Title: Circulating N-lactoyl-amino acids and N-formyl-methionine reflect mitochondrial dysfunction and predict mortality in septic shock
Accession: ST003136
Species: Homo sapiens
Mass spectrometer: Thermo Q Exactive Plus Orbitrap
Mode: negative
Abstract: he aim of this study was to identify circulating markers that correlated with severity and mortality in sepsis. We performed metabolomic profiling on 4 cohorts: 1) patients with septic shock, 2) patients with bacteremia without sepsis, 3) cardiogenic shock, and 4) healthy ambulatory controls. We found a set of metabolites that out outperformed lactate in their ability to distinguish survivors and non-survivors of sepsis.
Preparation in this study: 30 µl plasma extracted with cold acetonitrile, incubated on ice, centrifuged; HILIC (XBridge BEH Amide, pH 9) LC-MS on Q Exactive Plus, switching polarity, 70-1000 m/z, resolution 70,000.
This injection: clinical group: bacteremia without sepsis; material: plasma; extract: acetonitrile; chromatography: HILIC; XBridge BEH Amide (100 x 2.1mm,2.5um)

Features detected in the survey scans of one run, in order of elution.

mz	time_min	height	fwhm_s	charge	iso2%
320.074	2.82	3.0e5	12	1	-
221.999	2.82	1.5e5	20	-	-
86.970	2.82	1.5e5	26	-	-
147.978	2.82	8.0e4	21	-	-
345.094	2.82	5.4e4	12	-	-
155.006	2.82	3.8e4	23	-	-
165.092	2.82	3.5e4	23	-	-
339.081	2.82	3.5e4	8	-	-
223.098	2.82	3.4e4	31	-	-
375.014	2.82	3.2e4	9	-	-
174.001	2.82	2.7e4	21	-	-
182.923	2.82	2.7e4	26	-	-
425.231	2.82	2.6e4	26	-	-
169.960	2.82	2.4e4	18	-	-
172.022	2.84	2.5e5	24	-	-
203.027	2.84	2.0e5	19	-	-
144.967	2.84	8.2e4	23	-	-
151.997	2.84	5.3e4	26	-	-
125.900	2.84	4.4e4	14	-	-
313.025	2.84	3.5e4	15	-	-
171.020	2.84	2.8e4	26	-	-
170.991	2.84	2.7e4	26	-	-
155.072	2.84	2.3e4	23	-	-
218.989	2.86	9.4e4	20	-	-
148.983	2.86	8.0e4	30	-	-
225.009	2.86	6.0e4	20	-	-
171.986	2.86	4.9e4	13	-	-
227.054	2.86	4.6e4	18	-	-
196.048	2.86	4.0e4	10	-	-
230.064	2.86	3.4e4	18	-	-
166.949	2.86	3.0e4	22	-	-
130.011	2.88	1.4e5	26	-	-
90.022	2.88	8.9e4	10	-	-
348.134	2.88	4.1e4	13	-	-
237.973	2.88	3.7e4	19	-	-
289.222	2.88	2.9e4	17	-	-
145.041	2.88	2.9e4	32	-	-
281.089	2.88	2.8e4	12	-	-
174.997	2.88	2.7e4	15	-	-
103.957	2.88	2.4e4	29	-	-
212.129	2.88	2.4e4	19	-	-
169.012	2.90	3.0e5	27	1	-
127.001	2.90	2.6e5	31	1	-
125.025	2.90	4.8e4	28	-	-
90.023	2.90	4.0e4	15	-	-
224.934	2.90	2.9e4	22	-	-
234.963	2.90	2.6e4	14	-	-
375.153	2.90	2.3e4	9	-	-
84.009	2.93	1.3e5	110	-	-
117.052	2.93	9.3e4	13	-	-
300.040	2.93	6.6e4	34	-	-
99.958	2.93	4.5e4	26	-	-
120.057	2.93	4.0e4	41	-	-
137.024	2.93	3.9e4	38	-	-
104.026	2.93	3.1e4	88	-	-
149.945	2.93	2.9e4	26	-	-
87.045	2.95	3.6e5	13	-	-
146.966	2.95	2.1e5	22	-	-
128.035	2.95	1.0e5	28	-	-
222.937	2.95	7.7e4	26	-	-
101.981	2.95	6.6e4	23	-	-
199.059	2.95	6.1e4	18	-	-
477.215	2.95	4.0e4	32	-	-
186.041	2.95	3.8e4	18	-	-
236.953	2.95	2.6e4	23	-	-
151.061	2.97	2.1e5	10	-	-
133.051	2.97	6.9e4	26	-	-
180.926	2.97	6.3e4	27	-	-
154.000	2.97	6.0e4	12	-	-
262.930	2.97	4.3e4	28	-	-
416.022	2.97	2.3e4	28	-	-
506.266	2.97	2.3e4	17	-	-
190.965	2.97	2.3e4	8	-	-
270.943	2.99	1.1e5	37	-	-
246.898	2.99	3.2e4	24	-	-
341.111	2.99	2.8e4	8	-	-
352.946	2.99	2.8e4	31	-	-
284.089	3.01	9.2e4	12	-	-
317.066	3.01	4.1e4	9	-	-
143.991	3.01	3.9e4	21	-	-
238.911	3.01	3.4e4	27	-	-
200.033	3.01	3.1e4	15	-	-
304.940	3.01	2.7e4	21	-	-
603.223	3.01	2.5e4	12	-	-
328.901	3.01	2.3e4	18	-	-
124.002	3.03	2.6e5	65	-	-
147.066	3.03	1.5e5	27	-	-
84.029	3.03	4.1e4	69	-	-
328.985	3.03	3.6e4	37	-	-
141.011	3.03	3.0e4	60	-	-
152.047	3.03	2.6e4	10	-	-
263.054	3.03	2.5e4	8	-	-
177.041	3.05	3.0e5	11	1	7
240.036	3.05	3.9e4	9	-	-
141.012	3.05	2.7e4	9	-	-
80.012	3.05	2.7e4	39	-	-
216.034	3.08	1.8e5	12	-	-
213.002	3.08	5.6e4	10	-	-
203.033	3.08	2.8e4	8	-	-
198.966	3.08	2.5e4	14	-	-
187.995	3.08	2.4e4	23	-	-
157.013	3.10	6.6e5	5	-	-
217.034	3.10	2.0e5	5	-	-
293.052	3.10	1.9e5	9	-	-
275.997	3.10	4.8e4	9	-	-
221.067	3.10	4.7e4	9	-	-
76.959	3.10	2.6e4	26	-	-
194.987	3.12	2.0e5	5	-	-
274.993	3.12	1.4e5	4	-	-
74.962	3.12	7.8e4	28	-	-
152.939	3.12	3.1e4	27	-	-
119.947	3.14	2.7e5	6	-	-
435.090	3.14	2.0e5	5	-	-
121.944	3.14	9.7e4	6	-	-
360.999	3.14	6.3e4	6	-	-
135.066	3.14	6.1e4	8	-	-
239.010	3.14	4.8e4	6	-	-
157.062	3.14	2.4e4	10	-	-
169.834	3.16	2.9e5	14	-	-
98.967	3.16	2.4e5	4	-	-
303.084	3.16	2.2e5	11	-	-
161.046	3.16	1.7e5	39	-	-
197.808	3.16	1.6e5	14	-	-
135.025	3.16	7.0e4	8	-	-
425.121	3.16	6.8e4	6	-	-
290.919	3.18	6.1e5	8	-	-
154.881	3.18	5.8e5	8	-	-
210.842	3.18	4.5e5	11	-	-
581.241	3.18	2.5e5	22	1	-
507.224	3.18	2.0e5	7	1	-
304.897	3.18	1.6e5	5	-	-
186.056	3.18	1.6e5	11	-	-
166.861	3.18	1.5e5	7	-	-
158.871	3.18	1.5e5	13	-	-
168.858	3.18	1.4e5	9	-	-
302.899	3.18	1.4e5	7	-	-
226.816	3.18	1.3e5	9	-	-
228.967	3.18	1.3e5	6	-	-
254.944	3.18	1.1e5	5	-	-
278.885	3.18	1.0e5	4	-	-
156.878	3.18	9.7e4	8	-	-
337.041	3.18	9.4e4	9	-	-
266.923	3.18	9.3e4	7	-	-
443.076	3.18	9.0e4	6	-	-
300.749	3.18	7.9e4	9	-	-
202.072	3.18	7.6e4	12	-	-
228.813	3.18	7.3e4	9	-	-
484.284	3.18	7.0e4	8	-	-
288.770	3.18	6.6e4	9	-	-
127.897	3.18	6.4e4	14	-	-
292.916	3.18	6.3e4	6	-	-
195.088	3.18	6.2e4	7	-	-
158.021	3.18	5.8e4	8	-	-
269.151	3.18	5.8e4	7	-	-
135.971	3.18	5.4e4	99	-	-
162.866	3.18	5.1e4	12	-	-
268.920	3.18	4.5e4	7	-	-
132.020	3.18	4.0e4	123	-	-
118.005	3.18	3.1e4	42	-	-
400.102	3.18	3.1e4	12	-	-
108.902	3.20	6.1e5	13	-	-
85.030	3.20	4.9e5	13	1	-
113.055	3.20	4.5e5	4	-	-
110.899	3.20	4.5e5	13	-	-
92.026	3.20	3.4e5	9	-	-
284.775	3.20	3.0e5	9	-	-
149.046	3.20	2.7e5	9	-	-
136.028	3.20	2.6e5	8	-	-
110.025	3.20	2.4e5	9	-	-
282.778	3.20	1.6e5	9	-	-
160.868	3.20	1.3e5	11	-	-
476.183	3.20	1.2e5	11	-	-
344.730	3.20	1.1e5	9	-	-
224.820	3.20	1.1e5	8	-	-
330.754	3.20	9.0e4	9	-	-
159.845	3.20	8.8e4	14	-	-
328.162	3.20	7.7e4	8	-	-
617.218	3.20	7.5e4	11	-	-
342.025	3.20	7.2e4	6	-	-
309.102	3.20	7.1e4	12	-	-
373.102	3.20	7.0e4	12	-	-
142.066	3.20	6.9e4	11	-	-
244.060	3.20	6.4e4	7	-	-
201.027	3.20	6.3e4	11	-	-
211.098	3.20	6.2e4	7	-	-
230.964	3.20	6.1e4	7	-	-
346.728	3.20	5.7e4	8	-	-
215.033	3.20	5.5e4	12	-	-
298.752	3.20	5.2e4	8	-	-
122.036	3.20	5.0e4	18	-	-
458.651	3.20	5.0e4	9	-	-
257.819	3.20	4.0e4	13	-	-
578.563	3.20	3.8e4	7	-	-
302.747	3.20	3.5e4	9	-	-
77.015	3.20	3.3e4	6	-	-
280.037	3.22	5.2e5	7	-	-
98.967	3.22	4.9e5	8	-	-
135.895	3.22	4.7e5	14	1	32
270.798	3.22	4.3e5	11	-	-
266.804	3.22	4.1e5	11	-	-
208.845	3.22	4.0e5	11	-	-
210.932	3.22	3.5e5	14	-	-
188.035	3.22	3.3e5	7	-	-
123.902	3.22	3.2e5	18	-	-
167.837	3.22	2.7e5	13	-	-
212.840	3.22	2.4e5	11	-	-
255.135	3.22	2.1e5	11	-	-
281.020	3.22	1.9e5	7	-	-
293.998	3.22	1.8e5	8	-	-
281.023	3.22	1.7e5	7	-	-
217.027	3.22	1.6e5	9	-	-
147.030	3.22	1.6e5	11	-	-
171.832	3.22	1.4e5	13	-	-
197.032	3.22	1.4e5	6	-	-
200.057	3.22	1.4e5	7	-	-
342.734	3.22	1.2e5	11	-	-
386.716	3.22	9.7e4	9	-	-
200.987	3.22	9.5e4	12	-	-
144.045	3.22	9.1e4	8	-	-
152.035	3.22	8.3e4	8	-	-
231.028	3.22	7.6e4	12	-	-
315.137	3.22	7.2e4	9	-	-
245.013	3.22	6.8e4	11	-	-
340.737	3.22	6.6e4	9	-	-
388.713	3.22	6.5e4	8	-	-
277.033	3.22	6.2e4	11	-	-
70.261	3.22	5.9e4	7	-	-
277.096	3.22	5.9e4	11	-	-
125.900	3.22	5.8e4	13	-	-
433.237	3.22	5.8e4	11	-	-
112.896	3.22	5.6e4	14	-	-
500.636	3.22	5.2e4	8	-	-
252.979	3.22	5.0e4	11	-	-
291.076	3.22	4.9e4	7	-	-
202.961	3.22	4.7e4	11	-	-
122.976	3.22	4.7e4	12	-	-
221.971	3.22	4.6e4	13	-	-
518.606	3.22	4.5e4	9	-	-
327.067	3.22	4.3e4	11	-	-
192.088	3.22	4.3e4	12	-	-
204.030	3.22	4.1e4	8	-	-
102.038	3.22	3.9e4	40	-	-
130.996	3.22	3.8e4	9	-	-
83.014	3.22	3.7e4	14	-	-
418.664	3.22	3.5e4	8	-	-
199.011	3.22	3.5e4	13	-	-
132.946	3.22	3.3e4	11	-	-
356.094	3.22	3.2e4	11	-	-
107.025	3.22	3.1e4	72	-	-
177.023	3.24	5.5e5	11	1	-
220.971	3.24	4.5e5	13	-	-
315.042	3.24	4.2e5	13	1	-
161.009	3.24	3.7e5	14	-	-
71.014	3.24	3.1e5	16	-	-
219.037	3.24	3.0e5	12	-	-
132.900	3.24	2.4e5	13	-	-
326.760	3.24	2.2e5	9	-	-
99.009	3.24	2.1e5	40	-	-
328.757	3.24	2.0e5	9	-	-
272.796	3.24	1.9e5	9	-	-
371.105	3.24	1.6e5	13	-	-
383.013	3.24	1.5e5	8	-	-
275.037	3.24	1.4e5	13	-	-
166.984	3.24	1.4e5	13	-	-
324.762	3.24	1.3e5	9	-	-
384.719	3.24	1.1e5	7	-	-
329.153	3.24	1.1e5	11	-	-
398.105	3.24	1.1e5	12	-	-
175.001	3.24	1.0e5	12	-	-
301.052	3.24	1.0e5	12	-	-
173.057	3.24	8.7e4	12	-	-
140.035	3.24	8.6e4	7	-	-
402.690	3.24	8.2e4	9	-	-
115.004	3.24	8.1e4	19	-	-
465.250	3.24	8.0e4	13	-	-
182.032	3.24	7.6e4	12	-	-
257.151	3.24	7.5e4	12	-	-
186.077	3.24	7.2e4	12	-	-
214.028	3.24	7.0e4	9	-	-
311.071	3.24	6.6e4	8	-	-
134.061	3.24	6.4e4	8	-	-
281.016	3.24	6.4e4	7	-	-
188.093	3.24	6.2e4	12	-	-
159.030	3.24	6.2e4	26	-	-
134.047	3.24	6.1e4	25	-	-
110.036	3.24	6.0e4	15	-	-
156.043	3.24	5.8e4	13	-	-
241.031	3.24	5.8e4	12	-	-
442.677	3.24	5.6e4	9	-	-
199.007	3.24	5.2e4	14	-	-
223.098	3.24	4.9e4	8	-	-
82.030	3.24	4.8e4	11	-	-
144.030	3.24	4.8e4	11	-	-
94.030	3.24	4.7e4	8	-	-
303.049	3.24	4.6e4	8	-	-
446.672	3.24	4.4e4	7	-	-
243.046	3.24	4.3e4	11	-	-
273.038	3.24	4.3e4	9	-	-
520.604	3.24	4.2e4	5	-	-
222.077	3.24	4.2e4	8	-	-
170.829	3.24	4.1e4	12	-	-
243.049	3.24	4.1e4	9	-	-
257.043	3.24	4.0e4	11	-	-
211.931	3.24	3.9e4	11	-	-
275.054	3.24	3.4e4	6	-	-
495.297	3.24	3.2e4	24	-	-
173.829	3.24	3.1e4	13	-	-
255.114	3.24	2.9e4	13	-	-
175.025	3.24	2.5e4	11	-	-
358.708	3.24	2.5e4	8	-	-
166.835	3.26	5.4e5	14	-	-
73.030	3.26	4.5e5	13	-	-
176.039	3.26	3.6e5	13	-	-
168.832	3.26	2.6e5	13	-	-
160.842	3.26	2.6e5	43	-	-
162.839	3.26	2.5e5	43	-	-
158.939	3.26	2.4e5	18	-	-
190.055	3.26	2.1e5	12	-	-
293.176	3.26	1.8e5	13	1	-
261.008	3.26	1.8e5	13	-	-
261.088	3.26	1.8e5	6	-	-
257.078	3.26	1.7e5	8	-	-
343.995	3.26	1.4e5	14	-	-
193.062	3.26	1.2e5	9	-	-
271.041	3.26	1.2e5	12	-	-
149.025	3.26	1.1e5	9	-	-
184.005	3.26	1.1e5	8	-	-
300.068	3.26	1.1e5	12	-	-
135.045	3.26	1.0e5	11	-	-
278.975	3.26	1.0e5	12	-	-
176.961	3.26	9.1e4	11	-	-
313.120	3.26	8.8e4	13	-	-
342.079	3.26	8.4e4	11	-	-
444.674	3.26	8.2e4	9	-	-
250.982	3.26	8.1e4	13	-	-
90.010	3.26	7.9e4	46	-	-
334.118	3.26	7.2e4	9	-	-
279.195	3.26	7.0e4	9	-	-
214.837	3.26	6.9e4	9	-	-
400.693	3.26	6.7e4	11	-	-
273.057	3.26	6.7e4	12	-	-
313.909	3.26	6.7e4	11	-	-
186.002	3.26	6.4e4	8	-	-
219.025	3.26	6.3e4	11	-	-
280.938	3.26	6.3e4	12	-	-
173.968	3.26	5.8e4	9	-	-
236.057	3.26	5.5e4	7	-	-
462.646	3.26	5.4e4	7	-	-
331.150	3.26	5.2e4	6	-	-
129.014	3.26	4.7e4	13	-	-
382.722	3.26	4.7e4	9	-	-
249.089	3.26	4.5e4	9	-	-
118.023	3.26	4.3e4	11	-	-
526.248	3.26	4.2e4	6	-	-
477.187	3.26	4.0e4	12	-	-
382.017	3.26	4.0e4	5	-	-
314.084	3.26	3.7e4	12	-	-
119.050	3.26	3.5e4	11	-	-
102.010	3.26	3.0e4	17	-	-
113.049	3.28	2.1e5	11	-	-
222.968	3.28	1.7e5	13	-	-
314.906	3.28	1.1e5	14	-	-
125.900	3.28	1.0e5	18	-	-
292.071	3.28	9.2e4	9	-	-
132.030	3.28	8.1e4	12	-	-
161.842	3.28	7.7e4	17	-	-
209.934	3.28	7.1e4	14	-	-
311.912	3.28	6.8e4	11	-	-
245.061	3.28	6.3e4	7	-	-
173.039	3.28	6.0e4	12	-	-
262.060	3.28	5.8e4	12	-	-
291.084	3.28	5.8e4	11	-	-
460.648	3.28	5.7e4	8	-	-
151.022	3.28	4.7e4	5	-	-
197.046	3.28	4.4e4	11	-	-
159.939	3.28	4.3e4	10	-	-
442.142	3.28	4.0e4	14	-	-
199.002	3.28	3.8e4	13	-	-
195.103	3.28	3.5e4	17	-	-
217.012	3.28	3.4e4	21	-	-
211.061	3.28	2.8e4	7	-	-
132.868	3.30	3.3e5	45	-	-
134.889	3.30	2.5e4	7	-	-
164.058	3.32	4.5e5	8	1	-
312.909	3.32	2.7e5	16	-	-
276.978	3.32	2.2e5	12	-	-
200.035	3.32	1.4e5	8	-	-
329.923	3.32	1.3e5	12	-	-
251.945	3.32	1.2e5	41	-	-
277.090	3.32	9.2e4	8	-	-
275.982	3.32	6.2e4	10	-	-
202.032	3.32	5.2e4	6	-	-
336.101	3.32	3.6e4	5	-	-
163.840	3.32	3.2e4	16	-	-
154.062	3.32	2.9e4	12	-	-
135.020	3.32	2.4e4	23	-	-
330.919	3.34	6.0e5	15	1	44
253.942	3.34	9.5e4	40	-	-
214.997	3.34	6.7e4	17	-	-
253.020	3.34	4.5e4	18	-	-
